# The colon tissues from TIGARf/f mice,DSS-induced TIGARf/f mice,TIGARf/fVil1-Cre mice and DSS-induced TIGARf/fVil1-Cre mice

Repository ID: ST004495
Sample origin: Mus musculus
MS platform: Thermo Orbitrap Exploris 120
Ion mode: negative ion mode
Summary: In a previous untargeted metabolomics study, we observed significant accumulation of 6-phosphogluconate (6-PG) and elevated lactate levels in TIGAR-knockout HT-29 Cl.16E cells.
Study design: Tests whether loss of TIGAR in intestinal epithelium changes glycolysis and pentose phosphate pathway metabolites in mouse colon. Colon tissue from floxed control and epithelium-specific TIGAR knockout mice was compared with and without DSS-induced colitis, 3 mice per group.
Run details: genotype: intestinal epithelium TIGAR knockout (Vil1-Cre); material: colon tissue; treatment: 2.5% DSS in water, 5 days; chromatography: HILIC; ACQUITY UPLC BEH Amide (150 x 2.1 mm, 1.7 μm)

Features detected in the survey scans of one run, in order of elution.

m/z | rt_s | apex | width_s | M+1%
241.1445 | 80 | 4.4e5 | 2 | -
321.1298 | 80 | 2.9e5 | 1 | -
707.4654 | 80 | 1.9e5 | 1 | -
416.2837 | 80 | 6.0e5 | 2 | -
711.4962 | 80 | 5.0e5 | 2 | 65
285.2435 | 80 | 4.8e5 | 2 | -
267.1966 | 80 | 3.2e5 | 2 | -
457.2743 | 80 | 2.5e5 | 1 | -
242.1011 | 80 | 2.4e5 | 1 | -
432.2211 | 81 | 1.4e6 | 1 | 26
414.2685 | 81 | 4.8e5 | 1 | -
136.8917 | 81 | 3.3e5 | 3 | -
379.2465 | 81 | 2.2e5 | 5 | -
926.5257 | 81 | 1.9e5 | 3 | -
193.1234 | 81 | 1.8e5 | 2 | -
315.1966 | 81 | 8.1e5 | 1 | 18
685.4811 | 81 | 6.6e5 | 1 | 40
950.4720 | 81 | 4.3e5 | 3 | -
96.3916 | 81 | 3.9e5 | 2 | -
683.4649 | 81 | 3.1e5 | 1 | -
129.0558 | 81 | 2.5e5 | 5 | -
96.6157 | 81 | 2.3e5 | 2 | -
252.1241 | 81 | 2.2e5 | 1 | -
312.1719 | 81 | 2.0e5 | 14 | -
247.1703 | 81 | 1.9e5 | 1 | -
685.3622 | 81 | 1.8e5 | 1 | -
472.2713 | 81 | 1.7e5 | 1 | -
1030.5108 | 81 | 1.6e5 | 3 | -
235.1704 | 81 | 1.4e6 | 1 | -
93.5010 | 81 | 9.6e5 | 2 | -
923.5067 | 81 | 7.3e5 | 3 | 69
169.1234 | 81 | 6.3e5 | 2 | -
93.6126 | 81 | 5.1e5 | 2 | -
93.7250 | 81 | 5.0e5 | 2 | -
442.2914 | 81 | 3.9e5 | 2 | -
223.0283 | 81 | 3.8e5 | 15 | -
965.4267 | 81 | 3.7e5 | 1 | 68
191.1805 | 81 | 3.6e5 | 1 | -
863.4864 | 81 | 3.5e5 | 2 | 56
234.0407 | 81 | 3.3e5 | 5 | -
276.0514 | 81 | 3.2e5 | 4 | -
963.4785 | 81 | 2.9e5 | 3 | 48
229.0618 | 81 | 2.9e5 | 2 | -
93.8365 | 81 | 2.8e5 | 2 | -
151.0401 | 81 | 2.5e5 | 2 | -
96.5032 | 81 | 2.4e5 | 2 | -
376.2523 | 81 | 2.2e5 | 1 | -
317.1732 | 81 | 2.2e5 | 1 | -
223.1704 | 81 | 2.0e5 | 1 | -
765.5075 | 81 | 1.8e5 | 4 | -
514.3496 | 81 | 1.8e5 | 4 | -
561.4873 | 81 | 1.7e5 | 2 | -
91.0583 | 82 | 7.6e5 | 2 | -
901.5193 | 82 | 7.1e5 | 3 | 54
112.9856 | 82 | 6.0e5 | 27 | -
203.0872 | 82 | 5.6e5 | 3 | -
470.3251 | 82 | 5.6e5 | 5 | -
476.2783 | 82 | 5.4e5 | 1 | -
925.5196 | 82 | 4.8e5 | 3 | -
120.0316 | 82 | 4.2e5 | 132 | -
353.2304 | 82 | 3.5e5 | 4 | -
461.3763 | 82 | 3.4e5 | 2 | -
267.1237 | 82 | 3.3e5 | 2 | -
384.2208 | 82 | 2.9e5 | 2 | -
927.5339 | 82 | 2.5e5 | 2 | -
805.5018 | 82 | 2.5e5 | 2 | -
917.4294 | 82 | 2.5e5 | 1 | -
317.1394 | 82 | 2.3e5 | 5 | -
397.2220 | 82 | 2.2e5 | 32 | -
789.5085 | 82 | 2.2e5 | 4 | -
902.4769 | 82 | 2.1e5 | 3 | 87
399.2172 | 82 | 1.7e5 | 10 | -
899.5054 | 82 | 1.3e6 | 2 | 48
134.8947 | 82 | 1.0e6 | 4 | -
137.0356 | 82 | 8.7e5 | 1 | -
360.2209 | 82 | 8.1e5 | 1 | 34
235.1373 | 82 | 8.0e5 | 1 | -
559.4731 | 82 | 7.9e5 | 2 | 40
90.9458 | 82 | 7.4e5 | 2 | -
281.2123 | 82 | 6.8e5 | 2 | -
88.1677 | 82 | 5.0e5 | 2 | -
227.1652 | 82 | 4.0e5 | 4 | -
233.1546 | 82 | 3.8e5 | 3 | -
356.1896 | 82 | 3.7e5 | 1 | -
787.4552 | 82 | 3.6e5 | 2 | 55
91.1698 | 82 | 3.4e5 | 2 | -
789.4688 | 82 | 3.4e5 | 2 | -
505.2078 | 82 | 3.1e5 | 3 | 43
620.4527 | 82 | 2.7e5 | 2 | 54
88.3916 | 82 | 2.6e5 | 2 | -
88.2791 | 82 | 2.6e5 | 2 | -
474.2624 | 82 | 2.4e5 | 2 | -
317.2125 | 82 | 2.1e5 | 2 | -
622.4683 | 82 | 2.1e5 | 2 | -
873.4902 | 82 | 1.9e5 | 2 | -
91.2823 | 82 | 1.6e5 | 2 | -
213.1496 | 82 | 7.2e5 | 3 | -
176.0353 | 82 | 6.6e5 | 3 | -
250.0755 | 82 | 6.1e5 | 1 | -
119.9761 | 82 | 5.5e5 | 3 | -
875.5056 | 82 | 5.3e5 | 2 | 51
488.3417 | 82 | 5.1e5 | 1 | -
555.4418 | 82 | 4.5e5 | 1 | -
538.4111 | 82 | 4.3e5 | 1 | -
166.0146 | 82 | 4.2e5 | 3 | -
448.2463 | 82 | 4.0e5 | 1 | -
340.2021 | 82 | 3.7e5 | 15 | -
549.3798 | 82 | 3.4e5 | 2 | -
248.1655 | 82 | 3.2e5 | 2 | -
897.4902 | 82 | 2.9e5 | 2 | 52
348.2207 | 82 | 2.7e5 | 1 | -
251.1284 | 82 | 2.6e5 | 3 | -
283.2278 | 82 | 2.5e5 | 2 | -
499.3583 | 82 | 2.4e5 | 4 | -
114.9493 | 82 | 2.1e5 | 3 | -
508.1823 | 82 | 1.9e5 | 2 | -
447.3609 | 82 | 1.9e5 | 2 | -
490.3570 | 82 | 1.9e5 | 1 | -
981.5063 | 82 | 1.5e5 | 2 | -
333.2071 | 82 | 1.2e6 | 1 | -
212.0201 | 82 | 8.5e5 | 2 | -
334.2058 | 82 | 7.2e5 | 1 | -
462.3256 | 82 | 7.0e5 | 1 | 37
225.1108 | 82 | 6.0e5 | 1 | -
85.5009 | 82 | 4.5e5 | 2 | -
93.0346 | 82 | 3.4e5 | 1 | -
877.5182 | 82 | 3.0e5 | 2 | 40
765.4698 | 82 | 3.0e5 | 1 | -
245.0568 | 82 | 2.9e5 | 7 | -
239.1653 | 82 | 2.5e5 | 2 | -
85.7249 | 82 | 2.2e5 | 1 | -
486.3198 | 82 | 2.1e5 | 3 | -
85.6124 | 82 | 2.0e5 | 1 | -
221.1218 | 82 | 1.7e5 | 2 | -
179.1077 | 82 | 1.6e5 | 1 | -
743.4866 | 83 | 8.9e5 | 1 | 38
460.3099 | 83 | 7.6e5 | 1 | 26
361.1991 | 83 | 7.0e5 | 1 | -
273.1344 | 83 | 6.0e5 | 1 | -
627.4989 | 83 | 5.9e5 | 1 | -
851.5047 | 83 | 5.4e5 | 2 | 63
745.5010 | 83 | 5.1e5 | 2 | 46
193.0906 | 83 | 4.8e5 | 1 | -
381.3368 | 83 | 4.7e5 | 2 | -
351.2150 | 83 | 4.2e5 | 1 | -
853.5192 | 83 | 3.4e5 | 2 | 33
253.1080 | 83 | 3.4e5 | 2 | -
330.1745 | 83 | 2.7e5 | 1 | -
741.4706 | 83 | 2.6e5 | 1 | -
881.4965 | 83 | 2.4e5 | 2 | 58
249.0321 | 83 | 2.3e5 | 1 | -
133.0506 | 83 | 2.2e5 | 2 | -
261.1859 | 83 | 2.0e5 | 1 | -
159.9391 | 83 | 1.9e5 | 14 | -
236.0599 | 83 | 1.8e5 | 1 | -
359.2224 | 83 | 1.6e5 | 5 | -
849.4903 | 83 | 1.6e5 | 1 | -
87.0087 | 83 | 9.1e5 | 6 | -
267.1966 | 83 | 5.1e5 | 1 | -
518.3229 | 83 | 4.9e5 | 1 | -
257.1394 | 83 | 4.8e5 | 3 | -
597.3512 | 83 | 4.1e5 | 1 | -
434.2956 | 83 | 3.7e5 | 1 | -
225.0077 | 83 | 3.7e5 | 2 | -
313.1810 | 83 | 3.3e5 | 1 | -
199.1340 | 83 | 3.0e5 | 2 | -
531.3218 | 83 | 2.2e5 | 1 | -
716.4446 | 83 | 2.1e5 | 1 | -
355.3212 | 83 | 2.0e5 | 1 | -
285.2073 | 83 | 1.9e5 | 3 | -
776.5241 | 83 | 1.7e5 | 1 | -
379.3210 | 83 | 1.6e5 | 1 | -
94.0299 | 83 | 1.6e5 | 1 | -
406.2631 | 83 | 6.7e5 | 1 | -
327.2905 | 83 | 5.7e5 | 2 | -
311.2229 | 83 | 4.2e5 | 2 | -
311.1508 | 83 | 4.1e5 | 2 | -
353.3056 | 83 | 2.8e5 | 1 | -
255.1966 | 83 | 2.7e5 | 2 | -
225.1497 | 83 | 2.6e5 | 3 | -
145.0408 | 83 | 2.5e5 | 1 | -
335.2229 | 83 | 2.4e5 | 3 | -
185.1183 | 83 | 2.2e5 | 1 | -
257.2124 | 83 | 2.0e5 | 2 | -
391.1733 | 83 | 1.7e5 | 2 | -
404.2476 | 83 | 1.6e5 | 1 | -
347.2586 | 84 | 1.3e6 | 1 | 22
445.1865 | 84 | 1.3e6 | 1 | 28
321.2436 | 84 | 1.2e6 | 1 | 20
149.0608 | 84 | 7.8e5 | 2 | -
277.1438 | 84 | 7.2e5 | 2 | 13
361.2379 | 84 | 5.9e5 | 1 | -
313.2384 | 84 | 4.9e5 | 3 | -
547.3275 | 84 | 4.8e5 | 1 | -
345.2427 | 84 | 3.2e5 | 1 | -
325.2749 | 84 | 3.1e5 | 1 | -
321.2199 | 84 | 2.9e5 | 1 | -
804.3601 | 84 | 2.7e5 | 1 | -
243.1966 | 84 | 2.7e5 | 2 | -
99.0087 | 84 | 2.6e5 | 2 | -
378.2314 | 84 | 2.5e5 | 2 | -
277.1809 | 84 | 2.2e5 | 1 | -
341.2690 | 84 | 2.1e5 | 2 | -
373.2590 | 84 | 2.1e5 | 1 | -
381.2618 | 84 | 2.0e5 | 2 | -
263.1652 | 84 | 1.8e5 | 2 | -
285.1344 | 84 | 1.8e5 | 2 | -
327.2545 | 84 | 1.6e5 | 1 | -
155.9774 | 84 | 1.6e5 | 5 | -
190.0510 | 84 | 7.7e5 | 2 | 12
429.3007 | 84 | 5.4e5 | 1 | 34
172.0403 | 84 | 4.5e5 | 1 | -
736.5196 | 84 | 3.5e5 | 1 | 39
323.2594 | 84 | 3.4e5 | 1 | -
407.2434 | 84 | 2.1e5 | 1 | -
511.3037 | 84 | 1.9e5 | 1 | -
783.5169 | 84 | 1.7e5 | 2 | -
301.0830 | 84 | 2.7e5 | 1 | -
807.5172 | 84 | 2.1e5 | 4 | -
220.1467 | 84 | 6.0e5 | 4 | -
391.1527 | 84 | 2.6e5 | 4 | -
129.0193 | 84 | 2.2e5 | 1 | -
419.2565 | 84 | 1.6e5 | 2 | -
457.1818 | 85 | 1.0e6 | 3 | 25
539.1853 | 85 | 4.3e5 | 2 | 25
117.0193 | 85 | 2.7e5 | 1 | -
609.3409 | 85 | 2.0e5 | 2 | 36
274.0832 | 85 | 2.0e5 | 1 | -
621.1882 | 85 | 2.0e5 | 2 | -
463.0120 | 85 | 1.9e5 | 3 | -
451.1645 | 85 | 1.8e5 | 3 | -
460.1558 | 85 | 1.7e5 | 3 | -
223.0200 | 85 | 7.1e5 | 4 | -
551.0322 | 85 | 1.8e5 | 2 | -
305.0231 | 85 | 1.1e6 | 3 | 9
256.0285 | 85 | 1.1e6 | 3 | 11
387.0257 | 85 | 8.1e5 | 2 | 12
95.0251 | 85 | 7.4e5 | 1 | -
469.0289 | 85 | 3.0e5 | 2 | -
381.0087 | 85 | 2.9e5 | 3 | -
124.0016 | 85 | 2.6e5 | 7 | -
307.9978 | 85 | 1.6e5 | 4 | -
184.9277 | 85 | 1.6e5 | 2 | -
612.3175 | 86 | 2.3e5 | 3 | 41
189.0669 | 86 | 2.2e5 | 2 | -
297.1344 | 86 | 2.0e5 | 1 | -
358.1628 | 86 | 1.6e5 | 3 | -
402.9994 | 86 | 1.6e5 | 3 | -
382.2753 | 86 | 1.5e5 | 1 | -
143.9915 | 86 | 9.5e5 | 48 | -
217.0618 | 86 | 9.1e5 | 2 | 11
351.1330 | 86 | 2.6e5 | 5 | 24
232.0252 | 86 | 4.8e5 | 12 | 12
172.9579 | 86 | 3.6e5 | 2 | -
229.0618 | 86 | 2.9e5 | 4 | -
154.9474 | 86 | 2.6e5 | 2 | -
356.1708 | 86 | 2.3e5 | 4 | 20
276.9430 | 86 | 2.2e5 | 2 | -
254.9610 | 86 | 1.8e5 | 2 | -
336.9098 | 86 | 1.8e5 | 2 | -
358.9455 | 86 | 1.7e5 | 4 | -
180.0163 | 87 | 1.2e6 | 4 | 6
119.0170 | 87 | 4.7e5 | 41 | -
116.9725 | 87 | 3.0e5 | 4 | -
232.9247 | 87 | 2.2e5 | 3 | -
314.9279 | 87 | 1.7e5 | 2 | -
557.2382 | 88 | 2.5e5 | 2 | 29
114.0197 | 88 | 1.9e5 | 2 | -
326.0508 | 88 | 1.3e6 | 3 | 13
405.0788 | 88 | 8.2e5 | 3 | 17
505.1352 | 88 | 8.1e5 | 2 | 26
299.0317 | 88 | 3.8e5 | 3 | 14
587.1385 | 88 | 3.1e5 | 2 | 31
242.0701 | 88 | 2.9e5 | 3 | -
509.0642 | 88 | 1.5e5 | 3 | -
187.9693 | 88 | 3.0e5 | 3 | -
487.0821 | 88 | 2.8e5 | 3 | 22
306.0609 | 88 | 2.4e5 | 2 | -
133.0507 | 88 | 2.3e5 | 4 | -
399.0618 | 88 | 2.2e5 | 3 | -
427.0609 | 88 | 2.2e5 | 3 | -
481.0651 | 88 | 1.6e5 | 3 | -
225.1107 | 88 | 1.6e5 | 4 | -
73.0295 | 89 | 6.7e5 | 11 | -
115.0401 | 89 | 7.9e5 | 4 | -
97.0295 | 89 | 7.6e5 | 4 | -
71.0139 | 89 | 4.6e5 | 8 | -
89.0244 | 89 | 4.0e5 | 9 | -
101.0244 | 89 | 2.0e5 | 14 | -
598.4186 | 89 | 3.8e5 | 4 | 34
279.1966 | 89 | 2.1e5 | 3 | -
99.0087 | 89 | 1.7e5 | 3 | -
451.1204 | 89 | 1.6e5 | 3 | -
175.0513 | 90 | 4.3e5 | 3 | -
156.9964 | 90 | 1.6e5 | 3 | -
239.0311 | 90 | 2.0e5 | 3 | -
197.9064 | 90 | 3.4e5 | 5 | -
101.0608 | 90 | 2.6e5 | 38 | -
249.8919 | 90 | 2.6e5 | 4 | -
240.9249 | 90 | 2.3e5 | 3 | -
502.8500 | 91 | 5.5e5 | 3 | -
486.8760 | 91 | 5.5e5 | 3 | -
571.8539 | 91 | 4.5e5 | 3 | -
518.8239 | 91 | 2.5e5 | 3 | -
240.9021 | 91 | 2.2e5 | 3 | -
757.7829 | 91 | 2.1e5 | 3 | -
247.8922 | 91 | 8.9e5 | 4 | -
417.8722 | 91 | 4.5e5 | 4 | -
316.9211 | 91 | 4.5e5 | 4 | -
672.8055 | 91 | 3.3e5 | 3 | -
688.7792 | 91 | 2.3e5 | 3 | -
603.8018 | 91 | 2.3e5 | 3 | -
201.9061 | 91 | 1.8e5 | 7 | -
231.9435 | 91 | 1.2e6 | 4 | -
401.8982 | 91 | 8.7e5 | 3 | -
587.8278 | 91 | 4.8e5 | 3 | -
152.9114 | 91 | 3.7e5 | 3 | -
161.9136 | 91 | 3.6e5 | 5 | -
151.0262 | 91 | 2.8e5 | 4 | -
656.8314 | 91 | 2.3e5 | 3 | -
842.7604 | 91 | 1.6e5 | 4 | -
193.0367 | 92 | 7.4e5 | 4 | -
773.7569 | 92 | 2.0e5 | 3 | -
156.9635 | 92 | 3.2e5 | 2 | -
134.8947 | 93 | 3.6e5 | 4 | -
269.2122 | 93 | 2.4e5 | 9 | 26
184.0516 | 93 | 2.1e5 | 3 | -
204.9812 | 93 | 2.4e5 | 6 | -
433.3451 | 94 | 2.7e5 | 4 | 27
129.0921 | 94 | 2.0e5 | 3 | -
476.2782 | 94 | 2.2e5 | 6 | 28
348.2750 | 95 | 9.2e5 | 4 | 20
289.0830 | 95 | 2.7e5 | 5 | -
165.0054 | 95 | 1.7e5 | 3 | -
144.0455 | 95 | 1.6e5 | 4 | -
171.0121 | 95 | 5.0e5 | 3 | -
104.0353 | 96 | 4.3e5 | 4 | -
308.0971 | 96 | 1.8e5 | 7 | -
771.5173 | 96 | 1.7e5 | 11 | -
188.0353 | 96 | 2.2e5 | 20 | -
80.9652 | 96 | 6.0e5 | 3 | -
204.0778 | 96 | 4.7e5 | 7 | 12
231.0411 | 96 | 4.5e5 | 18 | -
255.1238 | 96 | 2.0e5 | 7 | -
448.2466 | 96 | 1.9e5 | 6 | 29
785.1723 | 96 | 2.4e5 | 8 | 46
267.1966 | 96 | 1.6e5 | 8 | -
153.9816 | 97 | 1.3e6 | 4 | -
173.0356 | 97 | 1.6e5 | 12 | -
315.1967 | 97 | 2.1e5 | 4 | 28
387.0256 | 98 | 4.6e5 | 33 | 13
269.1313 | 98 | 2.2e5 | 2 | -
297.1345 | 98 | 2.9e5 | 5 | -
283.1187 | 98 | 2.4e5 | 16 | -
187.0513 | 98 | 2.4e5 | 10 | -
203.0462 | 98 | 2.2e5 | 9 | -
189.0669 | 98 | 1.2e6 | 3 | 10
745.5025 | 99 | 2.8e5 | 8 | -
469.0289 | 99 | 2.1e5 | 22 | -
171.0564 | 99 | 1.3e6 | 5 | 12
211.0361 | 99 | 1.2e6 | 5 | 9
307.0936 | 99 | 1.1e6 | 7 | -
185.0356 | 99 | 2.9e5 | 7 | -
747.5180 | 99 | 5.1e5 | 8 | 46
246.0408 | 99 | 1.5e5 | 8 | -
221.1547 | 100 | 1.3e6 | 2 | 14
378.1529 | 100 | 6.6e5 | 2 | 23
457.1819 | 100 | 3.7e5 | 2 | 23
220.1466 | 100 | 2.7e5 | 2 | -
271.2279 | 100 | 1.3e6 | 5 | 19
353.2304 | 100 | 2.4e5 | 6 | -
435.2882 | 101 | 1.8e5 | 5 | -
336.0838 | 101 | 7.2e5 | 8 | 17
206.0108 | 101 | 2.9e5 | 7 | -
315.2541 | 101 | 2.2e5 | 10 | -
255.0524 | 101 | 2.1e5 | 5 | -
323.0763 | 101 | 4.4e5 | 2 | 15
326.0508 | 101 | 2.0e5 | 3 | -
376.0757 | 101 | 2.6e5 | 5 | -
225.9945 | 101 | 2.0e5 | 39 | -
299.2592 | 102 | 4.0e5 | 2 | -
373.1012 | 102 | 3.8e5 | 5 | -
116.9725 | 102 | 3.0e5 | 38 | -
241.1810 | 102 | 5.5e5 | 8 | 16
351.2171 | 102 | 3.6e5 | 3 | 16
333.2072 | 103 | 4.0e5 | 3 | 22
229.0618 | 103 | 3.3e5 | 9 | -
453.3007 | 103 | 3.2e5 | 5 | 37
115.0765 | 104 | 5.4e5 | 2 | -
197.0795 | 104 | 2.0e5 | 2 | -
165.0921 | 105 | 2.1e5 | 4 | -
137.0105 | 105 | 2.4e5 | 3 | -
86.0247 | 106 | 7.5e5 | 6 | -
233.0932 | 106 | 5.1e5 | 3 | 14
185.1183 | 106 | 2.2e5 | 4 | -
171.1027 | 106 | 8.6e5 | 5 | -
271.2279 | 107 | 1.1e6 | 2 | 14
353.2304 | 107 | 1.6e5 | 3 | -
239.1653 | 107 | 6.3e5 | 8 | -
351.2172 | 107 | 2.9e5 | 2 | -
